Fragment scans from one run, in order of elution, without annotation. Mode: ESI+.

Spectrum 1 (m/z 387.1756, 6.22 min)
  95.0874(7)
  172.9450(18)
  190.9531(21)
  204.0320(7)
  208.9671(9)
  210.8956(9)
  264.9351(6)
  314.8441(6)
  332.6587(6)
  333.1372(15)
  334.1457(12)
  336.6725(6)
  351.1494(10)
  351.2013(6)
  369.1599(100)
  370.1612(19)
  371.1599(8)
  387.1740(92)

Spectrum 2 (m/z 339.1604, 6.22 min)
  84.9587(9)
  142.9205(7)
  142.9412(12)
  205.1469(9)
  229.2066(7)
  256.0986(10)
  286.8252(5)
  305.1032(8)
  310.9207(5)
  330.8396(9)
  336.0442(5)
  337.1263(9)
  339.1599(100)

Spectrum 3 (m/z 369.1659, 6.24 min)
  127.1529(13)
  154.9334(15)
  172.9420(27)
  175.9386(19)
  190.9526(40)
  198.0419(9)
  206.0859(27)
  229.0684(18)
  309.2797(10)
  327.2073(10)
  329.3971(14)
  333.1355(29)
  336.2747(14)
  344.8756(11)
  351.1552(31)
  352.1197(8)
  352.3664(12)
  369.1653(100)

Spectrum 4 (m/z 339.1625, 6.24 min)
  142.9399(13)
  216.8827(4)
  224.8806(3)
  225.0089(4)
  272.8985(5)
  273.0914(3)
  295.1012(7)
  302.2125(8)
  318.0833(6)
  331.3860(9)
  337.1153(9)
  339.1589(100)

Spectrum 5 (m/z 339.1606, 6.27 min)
  127.1540(10)
  169.1246(9)
  196.0894(15)
  218.1045(11)
  226.1344(9)
  239.1312(10)
  241.2207(9)
  263.1972(9)
  265.8224(8)
  275.1507(22)
  283.1352(12)
  292.1239(11)
  299.1506(9)
  308.8080(9)
  315.1469(11)
  337.1100(32)
  337.2420(14)
  339.1575(100)

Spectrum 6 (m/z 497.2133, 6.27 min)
  131.1093(10)
  161.0702(14)
  205.1090(11)
  234.0739(11)
  243.1282(12)
  245.1788(11)
  254.9423(15)
  275.1172(21)
  279.1810(10)
  287.0742(13)
  293.1319(33)
  309.2777(15)
  323.0815(13)
  332.0478(12)
  379.3607(15)
  437.2556(11)
  494.7854(15)
  497.2072(100)

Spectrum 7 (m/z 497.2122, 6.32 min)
  159.0687(16)
  177.1217(25)
  217.1973(14)
  221.1395(17)
  240.1214(14)
  254.9511(20)
  259.8567(14)
  275.1180(40)
  293.1234(18)
  295.1348(20)
  309.2728(14)
  321.1256(17)
  369.3701(17)
  379.8517(16)
  392.7200(18)
  478.4037(14)
  495.2898(17)
  497.2103(100)

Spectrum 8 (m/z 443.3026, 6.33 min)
  109.1017(3)
  158.1077(3)
  207.0531(3)
  275.1638(4)
  333.0984(11)
  356.2130(3)
  365.1397(3)
  401.1796(3)
  402.0195(3)
  420.1835(4)
  422.1755(5)
  425.1857(4)
  427.3639(3)
  433.1325(3)
  437.1924(4)
  441.2673(4)
  441.3328(3)
  443.2991(100)

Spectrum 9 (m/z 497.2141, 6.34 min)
  221.0773(24)
  229.1455(23)
  235.0750(22)
  269.1440(21)
  290.9697(21)
  309.2823(29)
  360.3655(20)
  400.8633(26)
  403.0960(20)
  422.7976(22)
  429.3500(26)
  435.1961(20)
  441.8364(31)
  443.9531(20)
  458.8300(20)
  481.2536(24)
  494.1945(26)
  497.2083(100)

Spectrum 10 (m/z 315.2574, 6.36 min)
  90.0573(25)
  95.0905(22)
  97.1054(23)
  123.1175(19)
  135.1159(4)
  220.0593(5)
  223.2072(100)
  224.2239(18)
  233.0714(7)
  241.2080(13)
  242.2300(17)
  254.8914(8)
  294.9029(16)
  295.2398(14)
  297.2428(53)

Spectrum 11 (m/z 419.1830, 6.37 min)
  177.1164(13)
  189.0451(13)
  215.0538(14)
  227.8046(22)
  240.9826(18)
  251.1458(17)
  271.0553(16)
  275.0781(17)
  298.2808(14)
  309.0645(12)
  315.9096(17)
  325.3233(17)
  354.3305(15)
  365.1381(14)
  383.1512(48)
  401.1688(100)
  402.1632(27)
  417.2714(18)

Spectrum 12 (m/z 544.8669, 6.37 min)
  81.0700(51)
  111.1198(42)
  117.0935(50)
  135.1170(49)
  193.0926(49)
  207.0699(58)
  237.2229(87)
  241.2299(62)
  293.7250(41)
  299.1560(41)
  331.8545(59)
  333.2098(100)
  334.1717(58)
  348.2271(40)
  357.8249(41)
  370.0676(44)
  403.2498(54)
  410.1769(40)

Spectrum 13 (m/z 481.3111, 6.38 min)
  89.0590(6)
  166.0853(6)
  177.1156(9)
  199.1685(6)
  222.1438(6)
  283.1724(7)
  329.1866(33)
  329.6934(7)
  337.1644(19)
  337.2685(7)
  337.6741(13)
  338.6732(9)
  423.3271(6)
  437.9061(7)
  459.2747(6)
  460.2934(7)
  478.3079(6)
  481.3040(100)

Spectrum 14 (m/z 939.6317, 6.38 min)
  254.1310(7)
  383.2010(6)
  387.0149(6)
  457.1783(6)
  464.1895(5)
  561.3337(5)
  583.2449(5)
  636.0021(7)
  734.8187(6)
  762.4429(5)
  776.4834(6)
  786.9454(7)
  890.5139(6)
  914.7959(6)
  920.9951(5)
  922.5109(6)
  937.8817(8)
  939.6212(100)

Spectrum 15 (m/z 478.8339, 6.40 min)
  133.0860(98)
  148.1230(72)
  243.0953(90)
  284.1414(79)
  307.8512(79)
  313.8767(66)
  323.3853(60)
  329.6962(62)
  337.1756(100)
  337.6701(100)
  387.8678(82)
  389.1697(61)
  403.1548(65)
  404.8512(73)
  445.3108(67)
  450.7444(84)
  454.7755(66)
  467.1154(67)

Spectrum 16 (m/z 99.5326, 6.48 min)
  79.0159(26)
  88.0232(100)
  97.0295(12)

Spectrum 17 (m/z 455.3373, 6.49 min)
  133.0889(44)
  147.0853(28)
  167.0789(22)
  210.1140(21)
  255.8929(28)
  265.1714(34)
  277.2221(20)
  321.3757(24)
  347.1787(23)
  355.0351(22)
  360.8837(25)
  409.3303(21)
  437.0411(21)
  437.8161(22)
  451.2031(41)
  453.2852(33)
  453.4117(28)
  455.3311(100)

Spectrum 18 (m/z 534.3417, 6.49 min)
  89.0585(25)
  133.0857(21)
  164.0098(25)
  177.1135(38)
  193.2169(27)
  201.1613(23)
  223.0587(21)
  249.0683(27)
  267.2307(21)
  305.1076(21)
  316.9762(20)
  350.3845(23)
  390.8732(33)
  523.8549(23)
  528.3252(27)
  531.3310(31)
  531.3876(27)
  534.3419(100)

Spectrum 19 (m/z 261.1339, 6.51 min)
  219.1403(1)
  225.9420(5)
  242.1700(5)
  243.2094(4)
  245.0911(3)
  248.1593(10)
  250.1552(5)
  259.1230(10)
  259.1761(2)
  261.1314(100)

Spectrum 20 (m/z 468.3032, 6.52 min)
  89.0601(22)
  133.1266(30)
  165.0265(23)
  177.1102(41)
  265.1645(29)
  274.9892(22)
  281.2497(22)
  309.2850(35)
  313.2163(22)
  315.2394(25)
  323.1868(22)
  395.6978(26)
  426.3286(24)
  436.7010(23)
  457.3206(30)
  465.2817(34)
  465.7988(32)
  468.3032(100)

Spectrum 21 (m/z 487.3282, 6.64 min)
  99.0572(2)
  155.0718(2)
  247.1652(2)
  255.2280(3)
  277.0988(2)
  321.1899(2)
  329.2068(2)
  344.2278(2)
  370.8804(2)
  413.8357(3)
  429.3165(8)
  430.2284(2)
  430.3162(3)
  456.1520(2)
  457.8909(3)
  467.3448(2)
  469.2730(3)
  487.3257(100)

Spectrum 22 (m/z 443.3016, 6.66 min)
  97.1035(8)
  142.1239(8)
  184.1277(5)
  207.0573(4)
  273.1553(5)
  293.0285(10)
  301.1599(5)
  309.2821(10)
  374.1958(5)
  375.2501(5)
  385.2907(7)
  394.1587(5)
  397.2278(5)
  419.2083(4)
  437.1947(5)
  440.3766(5)
  441.7645(7)
  443.2986(100)

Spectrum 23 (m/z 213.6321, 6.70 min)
  81.0830(29)
  93.0732(43)
  121.1007(31)
  135.1149(13)
  139.1436(39)
  149.0070(5)
  151.1449(23)
  164.9951(28)
  167.0224(100)
  176.9387(24)
  211.1002(36)
  211.1263(45)

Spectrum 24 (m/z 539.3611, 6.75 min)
  89.0599(19)
  113.1428(8)
  133.0871(11)
  177.1116(8)
  195.1400(8)
  233.0695(10)
  242.0584(10)
  255.2345(17)
  269.2526(9)
  275.0639(9)
  281.2506(37)
  282.2465(10)
  283.2628(13)
  397.2380(8)
  504.8280(10)
  519.4272(8)
  536.4564(24)
  539.3566(100)

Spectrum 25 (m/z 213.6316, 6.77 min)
  93.0121(31)
  93.0784(35)
  94.0170(34)
  110.1079(29)
  131.0004(25)
  132.9324(14)
  135.1171(61)
  149.0121(68)
  167.0239(77)
  170.1645(18)
  202.1226(100)

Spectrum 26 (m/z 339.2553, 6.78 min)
  121.1012(19)
  185.0379(14)
  189.1663(13)
  207.0709(11)
  211.1531(11)
  228.8436(3)
  277.1006(12)
  297.0998(4)
  309.2249(12)
  319.8978(4)
  321.2513(8)
  336.2555(4)
  337.0833(5)
  337.1144(12)
  339.2538(100)

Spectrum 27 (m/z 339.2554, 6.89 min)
  185.0796(80)
  209.0838(70)
  219.0325(46)
  221.1020(64)
  259.1495(74)
  279.1923(16)
  287.1518(100)
  289.0829(40)
  296.3332(26)
  303.1887(57)
  313.1542(44)
  337.0962(65)

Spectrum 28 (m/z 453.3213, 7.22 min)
  182.0340(2)
  239.1486(3)
  240.1570(2)
  247.0858(1)
  276.9307(1)
  311.1968(1)
  327.2461(1)
  336.3750(1)
  359.3198(1)
  377.2111(2)
  387.2841(1)
  435.2039(1)
  435.3764(1)
  441.2245(1)
  446.3253(1)
  450.3675(1)
  451.3998(1)
  453.3197(100)

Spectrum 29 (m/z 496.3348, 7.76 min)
  83.0821(7)
  89.0601(8)
  133.0866(19)
  169.0277(10)
  177.1127(9)
  213.0568(9)
  261.1362(8)
  263.2428(7)
  276.1753(7)
  311.2935(7)
  349.1893(7)
  369.1671(12)
  373.2172(9)
  419.2186(8)
  481.2594(14)
  494.2999(56)
  494.7915(19)
  496.3305(100)

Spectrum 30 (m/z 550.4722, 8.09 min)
  177.1129(16)
  190.1245(11)
  208.1094(11)
  220.1592(10)
  275.2704(10)
  283.1729(13)
  311.2976(33)
  312.2977(15)
  339.3243(16)
  340.3332(9)
  403.7090(13)
  533.4410(100)
  534.4549(21)
  537.9934(24)
  539.6981(11)
  542.9805(10)
  545.3989(11)
  550.4672(87)

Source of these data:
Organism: Homo sapiens
Mass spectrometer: maXis
Material: facial skin swab
Method: C18 reverse phase, ESI positive, maXis
Clinical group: healthy
Extract: ethanol-water 1:1
Project: Shiseido skin samples
MassIVE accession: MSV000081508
